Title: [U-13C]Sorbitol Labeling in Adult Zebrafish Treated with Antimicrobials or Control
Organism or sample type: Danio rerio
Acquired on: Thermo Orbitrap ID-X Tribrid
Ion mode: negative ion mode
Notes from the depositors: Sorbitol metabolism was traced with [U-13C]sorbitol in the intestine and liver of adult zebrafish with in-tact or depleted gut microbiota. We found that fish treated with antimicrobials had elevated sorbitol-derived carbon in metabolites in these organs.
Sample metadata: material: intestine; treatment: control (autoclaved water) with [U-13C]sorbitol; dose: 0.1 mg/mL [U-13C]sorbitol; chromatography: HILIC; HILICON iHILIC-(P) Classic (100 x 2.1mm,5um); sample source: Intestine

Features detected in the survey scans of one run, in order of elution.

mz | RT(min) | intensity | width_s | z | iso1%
123.902 | 8.97 | 1.4e5 | 12 | - | -
73.030 | 8.97 | 2.7e4 | 5 | - | -
99.009 | 8.97 | 5.3e3 | 9 | - | -
127.897 | 8.98 | 1.0e4 | 11 | - | -
228.993 | 8.98 | 4.5e3 | 11 | - | -
89.025 | 8.99 | 1.3e5 | 5 | 1 | 1
254.016 | 8.99 | 6.7e4 | 10 | - | -
146.966 | 8.99 | 2.3e4 | 7 | - | -
226.996 | 8.99 | 1.6e4 | 13 | - | -
82.041 | 8.99 | 3.8e3 | 23 | - | -
155.002 | 9.00 | 1.5e5 | 31 | - | -
242.051 | 9.00 | 6.6e3 | 7 | - | -
96.970 | 9.01 | 9.6e3 | 10 | - | -
132.066 | 9.01 | 7.7e3 | 8 | - | -
239.077 | 9.02 | 6.5e4 | 7 | 1 | 3
88.004 | 9.02 | 5.4e3 | 14 | - | -
294.029 | 9.02 | 5.3e3 | 13 | - | -
215.032 | 9.02 | 4.2e3 | 6 | - | -
179.056 | 9.03 | 1.7e4 | 10 | 1 | 7
106.041 | 9.03 | 6.4e3 | 17 | - | -
115.004 | 9.03 | 4.3e3 | 5 | - | -
75.009 | 9.03 | 4.0e3 | 5 | - | -
89.025 | 9.05 | 1.3e5 | 2 | - | -
120.039 | 9.05 | 1.2e4 | 4 | - | -
113.036 | 9.06 | 6.2e4 | 2 | - | -
114.936 | 9.07 | 5.1e4 | 32 | - | -
116.934 | 9.07 | 1.4e4 | 19 | - | -
214.048 | 9.07 | 4.2e3 | 10 | - | -
200.050 | 9.08 | 5.1e4 | 7 | 1 | 6
213.049 | 9.08 | 4.5e3 | 7 | - | -
118.993 | 9.08 | 4.2e3 | 7 | - | -
114.020 | 9.09 | 1.7e4 | 8 | - | -
83.026 | 9.09 | 4.7e3 | 8 | - | -
294.031 | 9.09 | 3.7e3 | 5 | - | -
113.036 | 9.10 | 7.8e4 | 6 | 1 | 2
174.017 | 9.10 | 6.6e3 | 12 | - | -
201.027 | 9.10 | 4.7e3 | 23 | - | -
174.077 | 9.10 | 4.7e3 | 7 | - | -
110.986 | 9.11 | 4.7e3 | 2 | - | -
95.025 | 9.11 | 4.6e3 | 11 | - | -
175.029 | 9.12 | 5.8e4 | 7 | 1 | 4
175.027 | 9.12 | 3.8e4 | 8 | 1 | 6
359.169 | 9.12 | 4.9e3 | 10 | - | -
101.025 | 9.12 | 4.0e3 | 4 | - | -
238.021 | 9.14 | 1.0e5 | 11 | - | -
373.039 | 9.14 | 3.8e3 | 7 | - | -
88.041 | 9.15 | 5.1e3 | 2 | - | -
112.052 | 9.15 | 4.5e3 | 4 | - | -
71.014 | 9.15 | 3.7e3 | 5 | - | -
115.004 | 9.16 | 1.1e5 | 4 | 1 | 2
87.009 | 9.16 | 6.0e4 | 7 | - | -
120.039 | 9.16 | 7.8e3 | 5 | - | -
211.001 | 9.16 | 5.2e3 | 15 | - | -
89.025 | 9.17 | 1.0e5 | 4 | - | -
351.058 | 9.17 | 5.0e4 | 7 | 1 | 9
125.900 | 9.17 | 3.1e4 | 4 | - | -
99.009 | 9.17 | 5.0e3 | 8 | - | -
187.072 | 9.17 | 3.7e3 | 12 | - | -
289.018 | 9.18 | 6.0e3 | 9 | - | -
260.002 | 9.18 | 3.9e3 | 12 | - | -
200.051 | 9.19 | 6.5e3 | 4 | - | -
177.031 | 9.19 | 5.0e3 | 12 | - | -
71.014 | 9.19 | 3.8e3 | 13 | - | -
78.959 | 9.22 | 9.5e4 | 4 | - | -
113.036 | 9.22 | 7.0e3 | 4 | - | -
175.031 | 9.23 | 2.4e4 | 11 | - | -
88.041 | 9.23 | 4.5e3 | 3 | - | -
74.025 | 9.24 | 9.9e4 | 6 | - | -
116.072 | 9.24 | 8.2e3 | 5 | - | -
371.083 | 9.24 | 4.0e3 | 7 | - | -
78.959 | 9.25 | 1.3e5 | 2 | - | -
157.125 | 9.25 | 5.1e3 | 16 | - | -
195.051 | 9.27 | 7.9e4 | 6 | 1 | 3
186.038 | 9.27 | 7.8e3 | 9 | - | -
346.056 | 9.27 | 5.7e3 | 10 | 1 | 18
446.152 | 9.28 | 6.3e3 | 8 | 1 | 28
123.902 | 9.29 | 1.3e5 | 2 | 1 | 0
288.120 | 9.29 | 4.8e3 | 9 | 1 | 12
401.131 | 9.31 | 6.6e4 | 9 | 1 | 12
149.944 | 9.31 | 3.6e3 | 17 | - | -
341.110 | 9.32 | 1.2e5 | 8 | 1 | 7
161.046 | 9.32 | 5.4e4 | 9 | 1 | 4
236.005 | 9.32 | 7.3e3 | 13 | 1 | 9
96.970 | 9.32 | 5.3e3 | 3 | - | -
99.008 | 9.32 | 4.8e3 | 9 | - | -
228.995 | 9.32 | 3.9e3 | 8 | - | -
85.030 | 9.32 | 3.9e3 | 7 | - | -
453.102 | 9.32 | 3.8e3 | 7 | - | -
125.900 | 9.33 | 6.8e4 | 11 | 1 | 1
404.105 | 9.33 | 2.1e4 | 9 | 1 | 16
226.996 | 9.33 | 1.8e4 | 10 | - | -
377.086 | 9.33 | 7.4e3 | 10 | 1 | 21
89.025 | 9.34 | 1.4e5 | 11 | - | -
254.016 | 9.34 | 9.6e4 | 9 | - | -
83.025 | 9.34 | 1.6e4 | 27 | - | -
221.066 | 9.35 | 5.0e3 | 10 | - | -
228.993 | 9.35 | 4.5e3 | 11 | - | -
105.039 | 9.35 | 3.9e3 | 4 | - | -
68.996 | 9.36 | 3.5e4 | 37 | - | -
78.959 | 9.37 | 1.1e5 | 3 | - | -
101.024 | 9.37 | 1.3e4 | 39 | - | -
106.041 | 9.37 | 5.7e3 | 30 | - | -
132.868 | 9.38 | 6.3e3 | 23 | - | -
151.043 | 9.38 | 3.7e3 | 12 | - | -
73.030 | 9.39 | 3.0e4 | 10 | - | -
147.946 | 9.39 | 8.1e3 | 31 | - | -
174.957 | 9.40 | 7.8e4 | 30 | - | -
302.136 | 9.40 | 2.2e4 | 8 | 1 | 8
103.040 | 9.41 | 3.4e4 | 23 | - | -
99.009 | 9.41 | 3.9e3 | 12 | - | -
182.989 | 9.42 | 9.0e4 | 62 | - | -
75.009 | 9.42 | 3.7e3 | 7 | - | -
146.966 | 9.43 | 4.2e4 | 18 | - | -
124.040 | 9.43 | 3.7e3 | 28 | - | -
89.024 | 9.44 | 1.4e5 | 7 | - | -
162.982 | 9.44 | 3.3e4 | 44 | - | -
130.087 | 9.44 | 3.2e4 | 44 | - | -
142.020 | 9.44 | 2.0e4 | 27 | - | -
141.019 | 9.44 | 1.4e4 | 10 | - | -
96.970 | 9.46 | 6.6e3 | 4 | - | -
174.091 | 9.46 | 5.6e3 | 6 | - | -
259.066 | 9.47 | 4.2e3 | 9 | - | -
349.184 | 9.49 | 6.2e3 | 6 | 1 | 22
89.024 | 9.50 | 1.4e5 | 4 | - | -
155.002 | 9.50 | 1.3e5 | 4 | - | -
129.019 | 9.50 | 8.7e4 | 14 | 1 | 3
195.051 | 9.50 | 3.8e4 | 8 | - | -
75.009 | 9.50 | 8.9e3 | 15 | - | -
87.009 | 9.50 | 4.4e3 | 2 | - | -
85.029 | 9.51 | 2.2e4 | 18 | - | -
237.084 | 9.51 | 1.9e4 | 9 | - | -
256.091 | 9.51 | 8.2e3 | 9 | - | -
210.065 | 9.51 | 6.4e3 | 9 | - | -
174.992 | 9.51 | 4.4e3 | 24 | - | -
286.060 | 9.52 | 8.7e3 | 11 | 1 | 14
174.094 | 9.52 | 4.3e3 | 4 | - | -
96.970 | 9.53 | 9.3e3 | 19 | - | -
89.025 | 9.54 | 1.3e5 | 3 | - | -
242.051 | 9.54 | 1.6e4 | 9 | - | -
154.062 | 9.55 | 8.0e4 | 18 | - | -
215.032 | 9.55 | 1.8e4 | 7 | - | -
94.981 | 9.56 | 5.0e4 | 27 | - | -
217.029 | 9.56 | 4.4e3 | 8 | - | -
159.066 | 9.56 | 4.4e3 | 26 | - | -
161.046 | 9.57 | 8.6e3 | 4 | 1 | 9
205.035 | 9.58 | 7.2e3 | 10 | - | -
201.026 | 9.58 | 4.8e3 | 9 | - | -
239.070 | 9.58 | 3.9e3 | 9 | - | -
155.002 | 9.60 | 1.4e5 | 4 | - | -
117.019 | 9.60 | 5.5e4 | 9 | - | -
112.052 | 9.60 | 1.3e4 | 41 | - | -
99.006 | 9.60 | 6.1e3 | 19 | - | -
121.031 | 9.60 | 4.2e3 | 13 | - | -
296.051 | 9.61 | 4.3e3 | 8 | - | -
215.051 | 9.62 | 8.9e3 | 8 | - | -
115.040 | 9.62 | 7.7e3 | 22 | - | -
135.030 | 9.62 | 5.3e3 | 19 | - | -
156.991 | 9.63 | 2.6e4 | 28 | - | -
159.030 | 9.63 | 1.3e4 | 11 | 1 | 12
267.072 | 9.64 | 1.3e4 | 8 | - | -
89.024 | 9.65 | 1.4e5 | 8 | - | -
118.051 | 9.65 | 4.6e3 | 9 | - | -
146.025 | 9.66 | 4.4e3 | 43 | - | -
157.123 | 9.67 | 1.7e4 | 42 | - | -
248.973 | 9.67 | 6.9e3 | 43 | - | -
96.969 | 9.67 | 4.9e3 | 2 | - | -
134.047 | 9.69 | 4.1e3 | 10 | - | -
249.055 | 9.70 | 1.9e4 | 8 | 1 | 6
428.059 | 9.70 | 1.9e4 | 10 | 1 | 15
368.038 | 9.70 | 8.6e3 | 11 | - | -
409.051 | 9.70 | 8.3e3 | 8 | 1 | 14
86.515 | 9.70 | 4.0e3 | 10 | - | -
146.046 | 9.71 | 2.6e4 | 7 | - | -
256.236 | 9.71 | 4.1e3 | 44 | - | -
85.030 | 9.71 | 3.8e3 | 7 | - | -
347.054 | 9.72 | 1.7e4 | 9 | - | -
693.119 | 9.72 | 8.8e3 | 7 | 1 | 20
243.009 | 9.72 | 7.0e3 | 42 | - | -
89.024 | 9.73 | 1.4e5 | 7 | - | -
270.101 | 9.73 | 6.2e3 | 42 | - | -
116.072 | 9.74 | 1.6e4 | 41 | - | -
129.055 | 9.74 | 5.5e3 | 41 | - | -
156.991 | 9.75 | 2.6e4 | 13 | - | -
201.025 | 9.75 | 7.6e3 | 44 | - | -
217.003 | 9.76 | 4.5e4 | 39 | - | -
147.030 | 9.76 | 4.1e4 | 26 | - | -
283.264 | 9.76 | 9.5e3 | 45 | - | -
202.079 | 9.76 | 8.0e3 | 39 | - | -
121.029 | 9.76 | 5.3e3 | 38 | - | -
174.957 | 9.77 | 9.3e4 | 31 | - | -
182.012 | 9.77 | 4.8e3 | 5 | - | -
121.039 | 9.77 | 4.1e3 | 21 | - | -
112.987 | 9.78 | 7.8e3 | 10 | - | -
111.020 | 9.78 | 4.3e3 | 65 | - | -
125.900 | 9.79 | 5.0e4 | 5 | - | -
162.982 | 9.79 | 3.5e4 | 22 | - | -
120.039 | 9.79 | 1.6e4 | 5 | - | -
191.019 | 9.79 | 1.3e4 | 20 | - | -
118.993 | 9.79 | 8.5e3 | 7 | - | -
209.030 | 9.79 | 3.8e3 | 18 | - | -
255.233 | 9.80 | 2.6e4 | 44 | - | -
89.025 | 9.81 | 1.2e5 | 4 | 1 | 1
152.002 | 9.81 | 4.7e3 | 9 | - | -
143.107 | 9.81 | 3.8e3 | 42 | - | -
121.031 | 9.81 | 3.7e3 | 11 | - | -
572.080 | 9.82 | 6.7e3 | 6 | 1 | 25
112.988 | 9.84 | 6.3e3 | 16 | - | -
286.060 | 9.85 | 1.8e4 | 8 | - | -
101.025 | 9.85 | 4.3e3 | 10 | - | -
119.037 | 9.86 | 1.7e4 | 13 | - | -
272.088 | 9.86 | 1.6e4 | 7 | - | -
232.028 | 9.86 | 6.6e3 | 10 | 1 | 18
288.065 | 9.86 | 4.8e3 | 8 | - | -
121.031 | 9.86 | 3.9e3 | 6 | - | -
328.059 | 9.87 | 6.4e4 | 7 | 1 | 6
613.160 | 9.87 | 2.2e4 | 5 | 1 | 26
180.030 | 9.87 | 8.7e3 | 32 | - | -
78.959 | 9.87 | 5.5e3 | 3 | - | -
76.519 | 9.88 | 7.2e3 | 8 | - | -
293.176 | 9.89 | 1.7e4 | 27 | 1 | 19
76.520 | 9.89 | 1.0e4 | 8 | - | -
96.970 | 9.89 | 7.3e3 | 8 | - | -
369.072 | 9.89 | 4.0e3 | 7 | - | -
232.030 | 9.89 | 3.7e3 | 4 | - | -
120.038 | 9.90 | 2.3e4 | 11 | - | -
143.035 | 9.90 | 1.0e4 | 43 | - | -
116.035 | 9.90 | 4.2e3 | 12 | - | -
74.025 | 9.90 | 3.9e3 | 3 | - | -
306.090 | 9.91 | 1.6e4 | 8 | 1 | 30
145.051 | 9.91 | 1.2e4 | 9 | - | -
87.009 | 9.91 | 1.0e4 | 4 | - | -
264.054 | 9.91 | 9.3e3 | 7 | 1 | 11
306.085 | 9.92 | 3.9e4 | 8 | 1 | 10
78.959 | 9.93 | 1.4e5 | 3 | - | -
489.143 | 9.93 | 4.2e4 | 5 | 1 | 17
154.063 | 9.93 | 5.3e3 | 8 | - | -
88.041 | 9.93 | 4.5e3 | 3 | - | -
148.050 | 9.93 | 7.5e3 | 2 | - | -
160.911 | 9.93 | 7.0e3 | 4 | - | -
321.087 | 9.93 | 6.1e3 | 14 | - | -
158.912 | 9.94 | 5.4e3 | 4 | - | -
217.005 | 9.95 | 9.0e3 | 7 | - | -
228.064 | 9.95 | 6.0e3 | 8 | - | -
306.069 | 9.96 | 9.5e3 | 3 | - | -
242.072 | 9.96 | 7.6e3 | 6 | - | -
425.147 | 9.98 | 4.5e4 | 6 | 1 | 13
324.083 | 9.98 | 7.8e3 | 14 | - | -
114.937 | 9.98 | 6.3e3 | 6 | - | -
173.423 | 9.98 | 4.7e3 | 12 | - | -
243.077 | 9.98 | 4.1e3 | 7 | - | -
218.037 | 9.98 | 3.7e3 | 7 | - | -
122.985 | 9.99 | 1.3e4 | 8 | - | -
87.009 | 9.99 | 6.1e3 | 13 | - | -
68.996 | 9.99 | 3.8e3 | 8 | - | -
218.035 | 10.00 | 6.8e3 | 11 | - | -
147.031 | 10.00 | 4.9e3 | 5 | - | -
73.030 | 10.00 | 4.0e3 | 4 | - | -
170.047 | 10.00 | 7.6e3 | 6 | - | -
157.125 | 10.00 | 4.5e3 | 8 | - | -
242.088 | 10.01 | 2.7e4 | 6 | - | -
168.048 | 10.01 | 1.6e4 | 9 | - | -
228.051 | 10.01 | 7.6e3 | 10 | 1 | 19
293.099 | 10.01 | 5.9e3 | 9 | - | -
242.070 | 10.01 | 4.8e3 | 6 | - | -
662.103 | 10.02 | 9.5e3 | 10 | 1 | 26
351.095 | 10.02 | 5.1e3 | 8 | - | -
476.166 | 10.03 | 1.1e4 | 5 | 1 | 18
168.045 | 10.03 | 1.0e4 | 12 | - | -
78.959 | 10.04 | 1.4e5 | 2 | - | -
129.039 | 10.04 | 1.2e4 | 8 | - | -
145.052 | 10.04 | 4.9e3 | 6 | - | -
103.059 | 10.04 | 3.9e3 | 9 | - | -
228.049 | 10.05 | 1.2e4 | 12 | 1 | 12
315.081 | 10.05 | 7.0e3 | 11 | 1 | 17
168.030 | 10.05 | 6.6e3 | 5 | - | -
146.052 | 10.06 | 2.1e4 | 7 | - | -
162.984 | 10.06 | 7.1e3 | 6 | - | -
143.036 | 10.06 | 5.6e3 | 3 | - | -
122.986 | 10.07 | 5.5e3 | 6 | - | -
156.992 | 10.07 | 4.0e3 | 6 | - | -
125.900 | 10.08 | 2.6e4 | 18 | - | -
182.990 | 10.08 | 1.2e4 | 7 | - | -
154.027 | 10.08 | 5.2e3 | 9 | - | -
337.083 | 10.08 | 4.9e3 | 15 | - | -
168.028 | 10.09 | 1.2e4 | 14 | - | -
103.041 | 10.09 | 6.2e3 | 10 | - | -
94.981 | 10.09 | 3.9e3 | 3 | - | -
98.026 | 10.11 | 3.9e3 | 5 | - | -
78.959 | 10.12 | 6.2e4 | 5 | - | -
267.080 | 10.12 | 6.7e3 | 8 | - | -
450.139 | 10.13 | 6.1e3 | 9 | 1 | 29
267.064 | 10.14 | 6.0e3 | 11 | - | -
270.082 | 10.15 | 4.0e3 | 10 | - | -
181.040 | 10.15 | 4.0e3 | 4 | - | -
87.009 | 10.15 | 1.7e4 | 11 | 1 | 4
134.866 | 10.15 | 4.9e3 | 22 | - | -
181.038 | 10.16 | 1.2e4 | 8 | - | -
177.040 | 10.16 | 4.3e3 | 14 | - | -
125.900 | 10.18 | 4.6e4 | 5 | - | -
330.068 | 10.18 | 6.6e3 | 8 | 1 | 10
349.075 | 10.18 | 6.3e3 | 9 | - | -
157.125 | 10.18 | 4.9e3 | 7 | - | -
535.152 | 10.18 | 4.4e3 | 7 | - | -
123.902 | 10.19 | 1.1e5 | 19 | - | -
119.037 | 10.20 | 1.2e4 | 13 | - | -
98.025 | 10.22 | 6.5e4 | 10 | - | -
125.900 | 10.22 | 4.3e4 | 7 | - | -
161.046 | 10.22 | 2.8e4 | 10 | 1 | 7
101.024 | 10.23 | 2.2e4 | 15 | - | -
83.025 | 10.25 | 6.8e3 | 5 | - | -
249.061 | 10.25 | 5.0e3 | 8 | - | -
145.014 | 10.25 | 4.5e3 | 12 | - | -
115.004 | 10.26 | 3.7e3 | 4 | - | -
323.028 | 10.27 | 5.6e3 | 8 | - | -
87.009 | 10.28 | 1.0e4 | 3 | - | -
118.993 | 10.28 | 8.1e3 | 2 | - | -
284.054 | 10.28 | 5.6e3 | 8 | - | -
88.040 | 10.29 | 9.1e4 | 4 | 1 | 2
132.034 | 10.29 | 7.6e3 | 8 | - | -
102.057 | 10.29 | 4.3e3 | 4 | - | -
217.009 | 10.29 | 3.9e3 | 8 | - | -
115.040 | 10.29 | 3.9e3 | 7 | - | -
115.004 | 10.30 | 1.1e4 | 4 | - | -
287.049 | 10.31 | 6.0e3 | 6 | - | -
78.959 | 10.31 | 5.0e3 | 19 | - | -
125.900 | 10.32 | 3.5e4 | 4 | - | -
213.017 | 10.32 | 6.9e3 | 8 | - | -
114.019 | 10.32 | 4.6e3 | 7 | - | -
214.035 | 10.32 | 4.1e3 | 6 | - | -
88.041 | 10.33 | 9.0e4 | 4 | - | -
217.008 | 10.33 | 4.9e3 | 8 | - | -
121.031 | 10.33 | 4.6e3 | 5 | - | -
106.041 | 10.33 | 4.5e3 | 7 | - | -
160.061 | 10.34 | 2.2e4 | 5 | 1 | 5
201.025 | 10.34 | 6.7e3 | 47 | - | -
260.136 | 10.34 | 3.9e3 | 9 | - | -
88.040 | 10.35 | 7.5e4 | 5 | - | -
132.868 | 10.35 | 7.1e3 | 56 | - | -
214.033 | 10.35 | 5.6e3 | 9 | - | -
270.103 | 10.36 | 4.5e3 | 6 | - | -
213.018 | 10.36 | 3.7e3 | 7 | 1 | 21
89.025 | 10.37 | 1.3e5 | 7 | - | -
236.015 | 10.37 | 3.6e3 | 12 | - | -
334.126 | 10.38 | 4.8e4 | 8 | 1 | 9
141.019 | 10.38 | 2.0e4 | 20 | - | -
284.062 | 10.38 | 4.4e3 | 17 | - | -
120.038 | 10.39 | 1.8e4 | 14 | - | -
141.013 | 10.40 | 6.6e3 | 2 | - | -
127.897 | 10.41 | 7.0e3 | 48 | - | -
121.029 | 10.42 | 6.0e3 | 37 | - | -
106.041 | 10.42 | 5.5e3 | 4 | - | -
162.041 | 10.43 | 1.5e4 | 8 | - | -
144.030 | 10.43 | 5.3e3 | 8 | - | -
174.992 | 10.43 | 4.1e3 | 26 | - | -
121.031 | 10.43 | 3.7e3 | 5 | - | -
99.008 | 10.43 | 3.7e3 | 4 | - | -
89.024 | 10.44 | 1.4e5 | 11 | - | -
273.038 | 10.44 | 5.0e4 | 7 | 1 | 3
125.900 | 10.44 | 4.4e4 | 9 | - | -
147.030 | 10.44 | 3.9e4 | 14 | - | -
116.072 | 10.44 | 1.6e4 | 37 | 1 | 4
664.118 | 10.44 | 7.5e3 | 7 | 1 | 24
82.041 | 10.44 | 4.2e3 | 31 | - | -
563.183 | 10.46 | 1.6e4 | 10 | 1 | 24
503.162 | 10.46 | 6.6e3 | 9 | 1 | 21
127.015 | 10.46 | 5.0e3 | 48 | - | -
201.026 | 10.46 | 4.8e3 | 10 | - | -
202.079 | 10.47 | 7.1e3 | 39 | - | -
217.003 | 10.48 | 3.4e4 | 42 | - | -
145.050 | 10.48 | 1.2e4 | 17 | - | -
162.982 | 10.49 | 3.7e4 | 43 | - | -
103.040 | 10.49 | 3.2e4 | 30 | - | -
114.936 | 10.49 | 2.9e4 | 24 | - | -
167.997 | 10.49 | 8.1e3 | 7 | - | -
115.040 | 10.49 | 5.0e3 | 25 | - | -
121.031 | 10.49 | 3.8e3 | 5 | - | -
155.002 | 10.50 | 1.3e5 | 56 | 1 | 1
182.989 | 10.50 | 1.0e5 | 45 | - | -
94.981 | 10.50 | 5.2e4 | 25 | - | -
68.996 | 10.50 | 4.1e4 | 40 | - | -
130.087 | 10.50 | 3.1e4 | 43 | - | -
112.052 | 10.50 | 1.3e4 | 30 | - | -
116.934 | 10.50 | 9.2e3 | 39 | - | -
83.025 | 10.52 | 1.8e4 | 31 | 1 | 3
223.020 | 10.52 | 7.1e3 | 27 | - | -
111.020 | 10.52 | 4.1e3 | 4 | - | -
181.009 | 10.52 | 4.1e3 | 14 | - | -
87.003 | 10.52 | 3.7e3 | 25 | - | -
120.038 | 10.54 | 2.1e4 | 4 | - | -
119.037 | 10.54 | 1.5e4 | 30 | - | -
119.037 | 10.54 | 1.3e4 | 17 | - | -
143.991 | 10.54 | 4.3e3 | 13 | - | -
125.900 | 10.55 | 3.4e4 | 3 | - | -
143.021 | 10.55 | 7.5e3 | 48 | - | -
146.025 | 10.55 | 5.7e3 | 44 | - | -
88.004 | 10.55 | 4.5e3 | 46 | - | -
99.020 | 10.55 | 4.0e3 | 42 | - | -
124.040 | 10.55 | 4.0e3 | 55 | - | -
121.031 | 10.55 | 3.7e3 | 8 | - | -
89.025 | 10.56 | 1.4e5 | 3 | 1 | 1
